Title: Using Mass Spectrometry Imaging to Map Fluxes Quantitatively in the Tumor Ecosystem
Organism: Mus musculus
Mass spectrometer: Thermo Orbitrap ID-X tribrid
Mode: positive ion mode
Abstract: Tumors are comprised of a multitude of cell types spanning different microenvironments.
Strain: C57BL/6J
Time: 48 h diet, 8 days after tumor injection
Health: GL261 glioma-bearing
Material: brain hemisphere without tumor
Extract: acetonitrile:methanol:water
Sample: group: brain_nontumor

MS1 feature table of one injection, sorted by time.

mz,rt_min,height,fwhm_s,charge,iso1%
70.065,4.95,1.3e4,12,-,-
163.053,4.95,1.0e4,8,-,-
176.971,4.95,7.8e3,21,-,-
123.080,4.95,7.3e3,23,-,-
215.139,4.95,4.6e3,8,-,-
214.087,4.95,2.8e3,19,-,-
162.050,4.95,2.2e3,8,-,-
334.274,4.95,2.2e3,25,-,-
149.060,4.95,2.0e3,13,-,-
119.079,4.99,4.9e4,8,1,12
160.097,4.99,4.3e4,13,1,6
247.105,4.99,1.6e4,10,-,-
305.297,4.99,7.4e3,8,-,-
160.095,4.99,7.1e3,8,-,-
245.126,4.99,5.5e3,8,-,-
240.109,4.99,5.3e3,13,-,-
416.028,4.99,2.9e3,19,-,-
216.123,4.99,2.9e3,19,-,-
214.144,4.99,2.7e3,21,-,-
117.073,5.02,3.9e4,6,-,-
786.165,5.02,3.1e4,13,1,26
791.183,5.02,6.9e3,8,-,-
456.883,5.02,6.4e3,23,-,-
103.075,5.02,6.2e3,13,-,-
228.196,5.02,3.6e3,19,-,-
74.078,5.05,4.6e4,10,-,-
98.983,5.05,1.3e4,15,-,-
231.134,5.05,5.4e3,10,-,-
126.066,5.05,4.5e3,21,-,-
123.092,5.05,4.4e3,10,-,-
198.089,5.08,2.6e4,21,-,-
73.075,5.08,2.5e4,13,-,-
327.158,5.08,1.1e4,13,-,-
117.068,5.08,9.8e3,11,-,-
131.118,5.08,5.8e3,19,-,-
93.034,5.08,4.1e3,50,-,-
247.129,5.08,3.5e3,27,-,-
270.119,5.08,3.2e3,11,-,-
230.248,5.08,2.6e3,11,-,-
242.066,5.11,1.2e4,10,1,26
95.013,5.11,1.1e4,11,-,-
219.019,5.11,1.1e4,11,-,-
200.237,5.11,8.3e3,11,-,-
221.017,5.11,5.6e3,10,-,-
588.110,5.11,5.6e3,11,-,-
593.127,5.11,5.3e3,10,-,-
75.010,5.11,4.8e3,25,-,-
253.078,5.14,5.8e4,11,-,-
98.984,5.14,5.3e4,11,-,-
247.058,5.14,4.2e4,11,1,13
250.068,5.14,3.6e4,11,1,22
155.066,5.14,1.8e4,8,-,-
275.060,5.14,1.6e4,11,-,-
269.040,5.14,1.1e4,11,-,-
276.138,5.14,1.1e4,13,-,-
106.053,5.14,1.1e4,27,-,-
272.050,5.14,9.5e3,11,-,-
176.031,5.14,8.5e3,11,-,-
246.079,5.14,8.4e3,8,-,-
247.083,5.14,8.3e3,13,-,-
245.076,5.14,8.1e3,11,-,-
244.072,5.14,5.4e3,11,-,-
115.050,5.14,4.4e3,32,-,-
97.065,5.14,3.8e3,13,-,-
100.076,5.18,2.1e4,11,-,-
90.091,5.18,1.5e4,23,-,-
86.060,5.18,8.2e3,17,-,-
123.100,5.18,7.6e3,17,-,-
309.091,5.18,6.8e3,8,-,-
146.092,5.18,5.6e3,8,-,-
327.072,5.18,4.2e3,10,-,-
269.064,5.18,3.7e3,11,-,-
282.158,5.18,3.4e3,8,-,-
228.069,5.18,3.3e3,8,-,-
306.081,5.21,4.4e4,13,1,18
155.067,5.21,3.8e4,8,-,-
190.144,5.21,2.8e4,13,1,11
170.090,5.21,2.4e4,8,-,-
204.026,5.21,1.8e4,11,-,-
156.070,5.21,1.6e4,8,-,-
292.126,5.21,1.3e4,11,-,-
201.016,5.21,1.2e4,10,-,-
322.055,5.21,8.7e3,8,-,-
282.003,5.21,7.3e3,8,-,-
128.071,5.21,7.1e3,11,-,-
310.094,5.21,6.4e3,8,-,-
222.998,5.21,5.3e3,11,-,-
193.082,5.21,3.8e3,10,-,-
236.938,5.21,3.6e3,10,-,-
97.076,5.21,3.2e3,52,-,-
287.109,5.24,2.7e4,11,-,-
229.155,5.24,2.7e4,11,-,-
288.112,5.24,2.5e4,10,-,-
311.098,5.24,2.5e4,13,1,23
393.329,5.24,2.2e4,67,-,-
153.041,5.24,2.1e4,10,-,-
95.060,5.24,1.5e4,10,-,-
146.079,5.24,1.2e4,11,-,-
109.076,5.24,1.1e4,8,-,-
153.054,5.24,1.0e4,10,-,-
